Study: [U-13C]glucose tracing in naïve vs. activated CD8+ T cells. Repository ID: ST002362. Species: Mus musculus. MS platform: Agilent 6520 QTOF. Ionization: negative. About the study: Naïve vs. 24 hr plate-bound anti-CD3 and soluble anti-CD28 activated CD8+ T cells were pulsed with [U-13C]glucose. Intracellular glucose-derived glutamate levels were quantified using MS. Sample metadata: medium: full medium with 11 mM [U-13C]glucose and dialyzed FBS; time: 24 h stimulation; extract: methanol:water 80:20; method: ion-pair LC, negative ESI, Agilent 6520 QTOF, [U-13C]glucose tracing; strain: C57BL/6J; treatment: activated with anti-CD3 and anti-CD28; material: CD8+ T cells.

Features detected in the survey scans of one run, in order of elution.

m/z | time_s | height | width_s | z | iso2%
203.083 | 325 | 1.6e3 | 2 | - | -
646.311 | 325 | 1.2e3 | 2 | - | -
164.072 | 326 | 2.7e3 | 2 | - | -
136.863 | 326 | 1.2e3 | 10 | - | -
957.993 | 327 | 3.1e3 | 3 | - | -
134.866 | 328 | 3.2e3 | 16 | - | -
132.867 | 328 | 3.0e3 | 20 | - | -
130.087 | 329 | 1.3e3 | 2 | - | -
646.301 | 329 | 1.3e3 | 2 | 1 | -
164.836 | 329 | 1.8e3 | 9 | - | -
111.016 | 329 | 1.7e3 | 6 | - | -
174.839 | 329 | 1.4e3 | 8 | - | -
613.366 | 329 | 2.4e3 | 2 | - | -
620.387 | 329 | 2.1e3 | 2 | - | -
133.016 | 329 | 1.5e3 | 4 | - | -
618.382 | 330 | 4.4e3 | 2 | - | -
614.368 | 330 | 4.2e3 | 2 | - | -
615.372 | 330 | 3.0e3 | 2 | - | -
612.361 | 330 | 2.4e3 | 3 | - | -
1033.988 | 330 | 1.6e3 | 4 | 1 | -
611.360 | 330 | 1.5e3 | 2 | - | -
619.289 | 330 | 4.5e3 | 2 | 1 | 28
460.176 | 330 | 4.4e3 | 2 | 1 | -
619.373 | 330 | 1.9e3 | 2 | - | -
462.182 | 330 | 3.3e3 | 2 | 1 | -
464.189 | 330 | 1.3e3 | 2 | - | -
597.304 | 331 | 2.8e3 | 2 | - | -
155.010 | 331 | 1.7e3 | 5 | - | -
133.014 | 331 | 1.7e3 | 14 | - | -
310.071 | 331 | 1.5e3 | 2 | - | -
272.094 | 332 | 2.9e3 | 2 | - | -
308.072 | 332 | 2.1e3 | 3 | - | -
273.095 | 332 | 1.4e3 | 4 | - | -
309.072 | 332 | 1.3e3 | 4 | - | -
957.000 | 332 | 2.4e3 | 5 | - | -
588.358 | 333 | 4.9e3 | 2 | 1 | -
586.351 | 333 | 4.5e3 | 2 | 1 | -
585.348 | 333 | 2.4e3 | 2 | - | -
583.340 | 333 | 1.4e3 | 2 | - | -
582.336 | 333 | 1.2e3 | 1 | - | -
574.312 | 333 | 4.1e3 | 2 | 1 | -
584.346 | 333 | 2.7e3 | 2 | - | -
590.365 | 333 | 2.3e3 | 2 | - | -
571.301 | 333 | 1.5e3 | 2 | 1 | -
134.046 | 333 | 1.9e3 | 4 | - | -
172.843 | 333 | 1.7e3 | 9 | - | -
201.803 | 334 | 1.8e3 | 12 | - | -
163.019 | 334 | 1.3e3 | 2 | - | -
957.994 | 335 | 4.0e3 | 5 | 1 | -
114.895 | 338 | 1.4e3 | 3 | - | -
264.760 | 338 | 1.4e3 | 4 | - | -
488.571 | 338 | 2.1e3 | 3 | - | -
564.526 | 339 | 1.6e3 | 3 | - | -
188.828 | 339 | 1.6e3 | 5 | - | -
745.340 | 340 | 1.5e3 | 4 | - | -
1264.884 | 340 | 1.4e3 | 5 | - | -
998.118 | 340 | 3.3e3 | 9 | 1 | -
114.894 | 340 | 2.2e3 | 9 | - | -
186.919 | 340 | 3.4e3 | 15 | - | -
815.279 | 340 | 2.1e3 | 6 | - | -
745.336 | 340 | 1.6e3 | 3 | - | -
1228.914 | 340 | 1.6e3 | 5 | - | -
779.310 | 340 | 3.7e3 | 6 | - | -
1305.846 | 340 | 3.5e3 | 6 | - | -
1226.918 | 340 | 1.5e3 | 6 | - | -
1449.720 | 340 | 1.3e3 | 5 | 1 | -
1453.712 | 340 | 1.2e3 | 6 | 1 | -
338.695 | 341 | 4.5e3 | 7 | - | -
1042.076 | 341 | 2.4e3 | 5 | - | -
744.341 | 341 | 2.1e3 | 6 | - | -
700.379 | 341 | 2.0e3 | 8 | - | -
1189.948 | 341 | 1.5e3 | 5 | 1 | -
741.342 | 341 | 1.5e3 | 7 | - | -
1265.882 | 341 | 1.4e3 | 5 | 1 | 75
340.726 | 341 | 1.4e3 | 4 | - | -
936.176 | 341 | 1.3e3 | 6 | - | -
1150.983 | 341 | 1.3e3 | 5 | - | -
964.145 | 341 | 1.2e3 | 6 | - | -
932.174 | 341 | 4.9e3 | 6 | - | -
818.275 | 341 | 4.0e3 | 6 | - | -
819.274 | 341 | 3.7e3 | 6 | - | -
850.247 | 341 | 2.7e3 | 7 | - | -
1003.113 | 341 | 2.7e3 | 6 | - | -
1307.845 | 341 | 2.4e3 | 6 | 1 | 58
743.340 | 341 | 2.3e3 | 6 | - | -
1375.784 | 341 | 2.2e3 | 6 | 1 | -
714.389 | 341 | 1.7e3 | 6 | - | -
862.247 | 341 | 1.7e3 | 6 | - | -
188.917 | 341 | 1.5e3 | 14 | - | -
814.279 | 341 | 1.2e3 | 6 | - | -
1299.851 | 341 | 4.1e3 | 6 | 1 | -
1231.908 | 341 | 4.0e3 | 6 | - | -
786.305 | 341 | 4.0e3 | 7 | - | -
820.274 | 341 | 3.2e3 | 6 | 1 | 49
638.443 | 341 | 2.3e3 | 6 | - | -
1044.078 | 341 | 1.9e3 | 5 | 1 | -
1114.016 | 341 | 1.4e3 | 5 | - | -
790.326 | 341 | 1.3e3 | 7 | - | -
1077.048 | 341 | 1.3e3 | 6 | - | -
1339.820 | 341 | 1.3e3 | 5 | 1 | 79
1295.856 | 341 | 1.3e3 | 8 | 1 | -
1235.915 | 341 | 1.2e3 | 6 | - | -
1525.652 | 341 | 1.2e3 | 4 | 1 | 70
1076.048 | 341 | 1.2e3 | 5 | - | -
1153.979 | 341 | 3.4e3 | 6 | 1 | 69
816.278 | 341 | 3.0e3 | 6 | - | -
1151.980 | 341 | 3.0e3 | 6 | 1 | -
1012.107 | 341 | 2.8e3 | 6 | - | -
934.173 | 341 | 2.7e3 | 6 | 1 | -
488.568 | 341 | 2.6e3 | 5 | - | -
1379.781 | 341 | 2.0e3 | 5 | 1 | 59
1221.922 | 341 | 1.9e3 | 6 | - | -
1115.013 | 341 | 1.7e3 | 5 | 1 | 110
1373.787 | 341 | 1.5e3 | 6 | 1 | -
1302.850 | 341 | 1.4e3 | 5 | - | -
1039.081 | 341 | 1.4e3 | 6 | - | -
746.337 | 341 | 1.3e3 | 6 | - | -
188.827 | 341 | 1.3e3 | 3 | - | -
636.434 | 342 | 4.9e3 | 6 | - | -
817.275 | 342 | 4.1e3 | 6 | - | -
562.501 | 342 | 3.9e3 | 6 | - | -
926.180 | 342 | 3.6e3 | 5 | 1 | -
1233.910 | 342 | 2.2e3 | 6 | - | -
967.144 | 342 | 2.2e3 | 6 | 1 | -
1040.080 | 342 | 2.2e3 | 6 | 1 | -
966.144 | 342 | 2.2e3 | 6 | - | -
788.314 | 342 | 2.0e3 | 6 | - | -
1078.048 | 342 | 2.0e3 | 6 | 1 | 94
933.176 | 342 | 1.4e3 | 5 | - | -
1451.718 | 342 | 1.3e3 | 5 | - | -
1191.947 | 342 | 1.3e3 | 5 | 1 | 66
552.510 | 342 | 4.9e3 | 7 | - | -
1303.846 | 342 | 4.8e3 | 5 | 1 | -
412.630 | 342 | 3.9e3 | 8 | - | -
1223.918 | 342 | 3.7e3 | 7 | 1 | -
626.445 | 342 | 3.3e3 | 7 | - | -
712.372 | 342 | 2.6e3 | 8 | - | -
1377.782 | 342 | 2.6e3 | 5 | - | -
1297.853 | 342 | 2.5e3 | 6 | - | -
931.176 | 342 | 2.3e3 | 6 | - | -
1043.078 | 342 | 2.3e3 | 6 | - | -
1149.985 | 342 | 2.0e3 | 5 | - | -
965.147 | 342 | 1.9e3 | 6 | - | -
564.523 | 342 | 1.7e3 | 4 | - | -
1157.976 | 342 | 1.7e3 | 5 | 1 | 51
970.145 | 342 | 1.6e3 | 6 | - | -
924.183 | 342 | 1.5e3 | 6 | - | -
264.761 | 342 | 1.3e3 | 6 | - | -
774.316 | 342 | 1.4e3 | 8 | - | -
1119.014 | 342 | 1.3e3 | 6 | 1 | 55
316.726 | 343 | 1.4e3 | 3 | - | -
197.809 | 344 | 1.5e3 | 3 | - | -
195.813 | 344 | 1.2e3 | 2 | - | -
195.810 | 344 | 1.4e3 | 2 | - | -
162.840 | 344 | 2.4e3 | 3 | - | -
193.028 | 345 | 1.6e3 | 3 | - | -
929.181 | 345 | 1.4e3 | 2 | - | -
266.800 | 345 | 2.0e3 | 2 | - | -
866.269 | 345 | 1.4e3 | 1 | - | -
414.664 | 345 | 1.4e3 | 4 | - | -
264.938 | 346 | 1.3e3 | 3 | - | -
128.960 | 346 | 1.3e3 | 2 | - | -
120.928 | 347 | 4.0e3 | 3 | - | -
934.175 | 347 | 1.6e3 | 2 | 1 | -
132.013 | 347 | 3.6e3 | 1 | - | -
1227.915 | 347 | 3.5e3 | 2 | - | -
1225.918 | 347 | 2.8e3 | 2 | 1 | -
205.947 | 347 | 2.4e3 | 2 | - | -
1223.921 | 347 | 2.0e3 | 2 | 1 | -
1233.915 | 347 | 1.5e3 | 2 | - | -
1042.078 | 347 | 1.3e3 | 1 | 1 | -
816.280 | 347 | 1.3e3 | 2 | - | -
744.339 | 347 | 1.2e3 | 2 | - | -
1000.114 | 347 | 4.9e3 | 2 | 1 | -
854.243 | 347 | 3.9e3 | 2 | 1 | 105
710.370 | 347 | 3.4e3 | 2 | - | -
776.312 | 347 | 3.4e3 | 2 | 1 | -
1229.914 | 347 | 3.3e3 | 2 | - | -
852.244 | 347 | 3.2e3 | 2 | - | -
928.180 | 347 | 3.1e3 | 2 | 1 | 106
552.512 | 347 | 3.0e3 | 2 | - | -
636.434 | 347 | 2.9e3 | 3 | - | -
1301.850 | 347 | 2.9e3 | 2 | 1 | 94
932.176 | 347 | 2.6e3 | 2 | - | -
1299.854 | 347 | 2.4e3 | 2 | 1 | -
998.119 | 347 | 2.3e3 | 2 | - | -
818.276 | 347 | 2.1e3 | 2 | 1 | -
1231.916 | 347 | 2.1e3 | 2 | - | -
626.445 | 347 | 2.0e3 | 2 | - | -
926.182 | 347 | 1.8e3 | 2 | - | -
817.281 | 347 | 1.7e3 | 2 | - | -
850.250 | 347 | 1.5e3 | 2 | - | -
1151.982 | 347 | 1.4e3 | 2 | 1 | 94
207.945 | 347 | 1.3e3 | 1 | - | -
1377.783 | 347 | 1.3e3 | 1 | 1 | 54
702.378 | 348 | 4.9e3 | 2 | - | -
784.305 | 348 | 4.4e3 | 2 | - | -
338.695 | 348 | 3.2e3 | 3 | - | -
412.630 | 348 | 2.8e3 | 3 | - | -
858.239 | 348 | 2.7e3 | 2 | - | -
700.383 | 348 | 1.2e3 | 2 | - | -
262.763 | 348 | 4.5e3 | 3 | - | -
478.576 | 348 | 4.4e3 | 3 | - | -
488.564 | 348 | 1.7e3 | 2 | - | -
318.726 | 349 | 1.6e3 | 4 | - | -
316.726 | 349 | 2.1e3 | 2 | - | -
94.925 | 350 | 2.9e3 | 3 | - | -
186.917 | 350 | 1.4e3 | 1 | - | -
168.024 | 351 | 1.6e3 | 5 | - | -
318.078 | 352 | 1.2e3 | 2 | - | -
1033.988 | 352 | 1.7e3 | 6 | - | -
201.801 | 353 | 1.6e3 | 6 | - | -
241.095 | 353 | 1.2e3 | 3 | - | -
192.054 | 353 | 1.5e3 | 3 | - | -
132.867 | 354 | 1.8e3 | 6 | - | -
149.994 | 354 | 1.2e3 | 6 | - | -
134.865 | 354 | 1.8e3 | 6 | - | -
179.056 | 354 | 1.3e3 | 5 | - | -
164.835 | 355 | 3.2e3 | 6 | - | -
193.026 | 355 | 2.4e3 | 6 | - | -
195.031 | 355 | 1.5e3 | 6 | - | -
217.029 | 356 | 2.2e3 | 5 | - | -
226.979 | 356 | 2.2e3 | 6 | - | -
334.795 | 358 | 2.2e3 | 3 | - | -
456.707 | 358 | 2.0e3 | 3 | - | -
821.427 | 359 | 1.6e3 | 5 | - | -
1034.281 | 359 | 3.0e3 | 5 | - | -
626.581 | 359 | 2.7e3 | 5 | - | -
1234.145 | 359 | 1.4e3 | 4 | - | -
966.327 | 359 | 3.8e3 | 5 | - | -
732.487 | 359 | 3.4e3 | 5 | - | -
908.367 | 359 | 3.2e3 | 5 | - | -
802.453 | 359 | 2.8e3 | 5 | - | -
1029.283 | 359 | 2.1e3 | 4 | - | -
1204.164 | 359 | 1.7e3 | 4 | - | -
997.305 | 359 | 1.6e3 | 4 | - | -
1031.282 | 359 | 1.5e3 | 5 | - | -
788.450 | 359 | 1.4e3 | 4 | - | -
589.586 | 360 | 3.8e3 | 4 | - | -
1086.243 | 360 | 2.9e3 | 5 | - | -
826.421 | 360 | 2.8e3 | 5 | - | -
588.586 | 360 | 2.7e3 | 4 | - | -
881.385 | 360 | 2.6e3 | 4 | - | -
614.569 | 360 | 2.4e3 | 5 | - | -
1084.245 | 360 | 1.8e3 | 4 | - | -
672.530 | 360 | 1.7e3 | 5 | - | -
645.549 | 360 | 1.7e3 | 4 | - | -
1036.290 | 360 | 1.6e3 | 5 | - | -
1174.187 | 360 | 1.3e3 | 4 | 1 | -
1022.291 | 360 | 1.2e3 | 4 | - | -
1316.088 | 360 | 1.2e3 | 4 | - | -
740.482 | 360 | 4.2e3 | 5 | 1 | -
590.584 | 360 | 4.1e3 | 4 | - | -
1088.239 | 360 | 3.2e3 | 5 | - | -
591.583 | 360 | 3.2e3 | 5 | - | -
916.362 | 360 | 3.1e3 | 5 | - | -
1320.082 | 360 | 3.1e3 | 5 | - | -
941.343 | 360 | 2.5e3 | 4 | 1 | -
822.425 | 360 | 2.5e3 | 4 | - | -
998.304 | 360 | 2.0e3 | 4 | - | -
880.386 | 360 | 1.9e3 | 4 | - | -
973.322 | 360 | 1.8e3 | 4 | - | -
1056.264 | 360 | 1.5e3 | 4 | - | -
709.503 | 360 | 1.4e3 | 5 | - | -
1003.306 | 360 | 1.4e3 | 5 | 1 | -
964.331 | 360 | 1.3e3 | 4 | - | -
1114.228 | 360 | 1.3e3 | 4 | - | -
945.349 | 360 | 1.3e3 | 4 | - | -
906.368 | 360 | 1.2e3 | 4 | - | -
566.601 | 360 | 3.9e3 | 4 | - | -
764.464 | 360 | 3.8e3 | 5 | - | -
882.383 | 360 | 3.6e3 | 4 | 1 | 74
1088.244 | 360 | 3.2e3 | 5 | 1 | -
1322.079 | 360 | 3.2e3 | 5 | 1 | 74
976.325 | 360 | 2.9e3 | 5 | - | -
592.583 | 360 | 2.8e3 | 5 | - | -
848.409 | 360 | 2.4e3 | 5 | 1 | -
860.416 | 360 | 2.0e3 | 3 | - | -
623.568 | 360 | 1.9e3 | 5 | - | -
1326.082 | 360 | 1.9e3 | 5 | - | -
707.501 | 360 | 1.8e3 | 5 | - | -
909.367 | 360 | 1.5e3 | 5 | - | -
1382.043 | 360 | 1.5e3 | 4 | 1 | 69
1202.165 | 360 | 1.5e3 | 4 | 1 | -
1115.223 | 360 | 1.5e3 | 4 | - | -
1142.208 | 360 | 1.4e3 | 4 | 1 | -
1439.001 | 360 | 1.3e3 | 4 | - | -
1232.147 | 360 | 1.3e3 | 4 | 1 | -
800.443 | 360 | 4.7e3 | 5 | 1 | -
647.545 | 360 | 4.6e3 | 5 | - | -
974.320 | 360 | 4.1e3 | 5 | - | -
556.609 | 360 | 3.9e3 | 5 | - | -
621.562 | 360 | 3.8e3 | 5 | - | -
823.424 | 360 | 3.6e3 | 4 | - | -
824.423 | 360 | 3.5e3 | 5 | - | -
768.467 | 360 | 2.6e3 | 4 | - | -
999.303 | 360 | 2.5e3 | 4 | 1 | 80
969.323 | 360 | 2.4e3 | 4 | - | -
1318.085 | 360 | 2.2e3 | 5 | 1 | -
827.425 | 360 | 2.2e3 | 4 | - | -
450.702 | 360 | 2.2e3 | 3 | - | -
1144.205 | 360 | 2.1e3 | 5 | - | -
593.587 | 360 | 1.9e3 | 5 | - | -
1380.042 | 360 | 1.9e3 | 4 | - | -
706.505 | 360 | 1.8e3 | 4 | - | -
1206.162 | 360 | 1.7e3 | 5 | - | -
733.488 | 360 | 1.6e3 | 5 | - | -
1378.045 | 360 | 1.5e3 | 4 | 1 | -
938.348 | 360 | 1.4e3 | 4 | - | -
1085.244 | 360 | 1.4e3 | 4 | - | -
1208.167 | 360 | 1.3e3 | 4 | 1 | -
914.361 | 361 | 4.7e3 | 5 | 1 | -
765.463 | 361 | 4.0e3 | 5 | - | -
766.463 | 361 | 3.9e3 | 5 | - | -
1024.287 | 361 | 3.4e3 | 5 | - | -
767.462 | 361 | 3.3e3 | 4 | 1 | 65
646.546 | 361 | 3.2e3 | 4 | - | -
390.716 | 361 | 3.0e3 | 5 | - | -
763.466 | 361 | 2.8e3 | 4 | - | -
1146.201 | 361 | 2.7e3 | 4 | - | -
971.323 | 361 | 2.6e3 | 5 | - | -
940.345 | 361 | 2.5e3 | 4 | - | -
1057.264 | 361 | 2.0e3 | 4 | 1 | 99
939.344 | 361 | 1.9e3 | 5 | - | -
1087.245 | 361 | 1.9e3 | 4 | - | -
1116.223 | 361 | 1.8e3 | 4 | 1 | 81
587.588 | 361 | 1.6e3 | 5 | - | -
708.504 | 361 | 1.6e3 | 5 | - | -
1176.186 | 361 | 1.5e3 | 4 | 1 | -
762.470 | 361 | 1.5e3 | 4 | - | -
1262.125 | 361 | 1.5e3 | 4 | 1 | 100
771.473 | 361 | 1.4e3 | 5 | 1 | -
650.542 | 361 | 4.6e3 | 5 | - | -
825.422 | 361 | 3.4e3 | 4 | - | -
651.543 | 361 | 3.1e3 | 5 | - | -
274.796 | 361 | 2.7e3 | 5 | - | -
1090.242 | 361 | 2.6e3 | 4 | 1 | 60
1148.202 | 361 | 2.2e3 | 4 | 1 | 57
739.484 | 361 | 2.2e3 | 5 | - | -
918.368 | 361 | 1.6e3 | 5 | - | -
1173.184 | 361 | 1.6e3 | 4 | - | -
1440.002 | 361 | 1.4e3 | 4 | 1 | -
853.402 | 361 | 3.4e3 | 4 | - | -
913.363 | 361 | 2.8e3 | 5 | - | -
684.534 | 361 | 2.6e3 | 5 | - | -
332.756 | 361 | 2.5e3 | 5 | - | -
214.838 | 361 | 2.5e3 | 5 | - | -
681.527 | 361 | 1.9e3 | 5 | - | -
1145.208 | 361 | 1.8e3 | 4 | - | -
1002.303 | 361 | 1.7e3 | 4 | - | -
741.494 | 361 | 1.6e3 | 2 | - | -
828.429 | 361 | 1.5e3 | 5 | - | -
967.326 | 361 | 1.4e3 | 4 | - | -
1438.002 | 361 | 1.3e3 | 4 | - | -
1085.252 | 361 | 1.3e3 | 1 | - | -
858.403 | 361 | 3.7e3 | 5 | - | -
679.523 | 361 | 3.6e3 | 5 | - | -
652.548 | 361 | 2.3e3 | 5 | - | -
885.382 | 361 | 2.1e3 | 5 | 1 | 57
851.406 | 361 | 2.1e3 | 4 | - | -
705.507 | 361 | 1.2e3 | 4 | - | -
862.423 | 362 | 1.7e3 | 5 | - | -
653.552 | 362 | 1.6e3 | 5 | - | -
594.592 | 362 | 1.4e3 | 5 | - | -
857.408 | 362 | 1.4e3 | 5 | - | -
156.878 | 362 | 1.3e3 | 5 | - | -
742.487 | 362 | 2.3e3 | 5 | 1 | -
770.470 | 362 | 1.5e3 | 5 | - | -
625.574 | 362 | 1.3e3 | 5 | - | -
338.791 | 362 | 3.0e3 | 6 | - | -
690.546 | 362 | 1.8e3 | 5 | - | -
978.334 | 362 | 1.7e3 | 5 | - | -
829.430 | 362 | 1.2e3 | 5 | - | -
218.876 | 362 | 3.4e3 | 6 | - | -
808.462 | 362 | 2.1e3 | 3 | - | -
462.741 | 362 | 1.5e3 | 1 | - | -
655.550 | 362 | 1.5e3 | 5 | - | -
748.504 | 362 | 1.3e3 | 2 | - | -
578.652 | 363 | 2.4e3 | 1 | - | -
160.916 | 363 | 2.2e3 | 2 | - | -
222.870 | 363 | 2.0e3 | 2 | - | -
162.913 | 363 | 1.5e3 | 1 | - | -
356.845 | 363 | 3.8e3 | 1 | - | -
346.817 | 363 | 3.6e3 | 1 | - | -
344.820 | 363 | 2.7e3 | 1 | - | -
290.856 | 363 | 2.7e3 | 1 | - | -
172.941 | 363 | 2.6e3 | 2 | - | -
480.796 | 363 | 2.6e3 | 1 | - | -
956.975 | 363 | 1.2e3 | 3 | - | -
490.823 | 363 | 4.4e3 | 1 | - | -
492.821 | 363 | 3.7e3 | 1 | - | -
354.848 | 363 | 3.6e3 | 1 | - | -
424.833 | 363 | 3.4e3 | 1 | - | -
422.836 | 363 | 3.3e3 | 1 | - | -
482.790 | 363 | 3.3e3 | 1 | - | -
686.754 | 363 | 3.1e3 | 1 | - | -
550.779 | 363 | 3.1e3 | 1 | - | -
616.767 | 363 | 2.7e3 | 1 | - | -
620.762 | 363 | 1.7e3 | 1 | - | -
688.753 | 363 | 1.6e3 | 1 | - | -
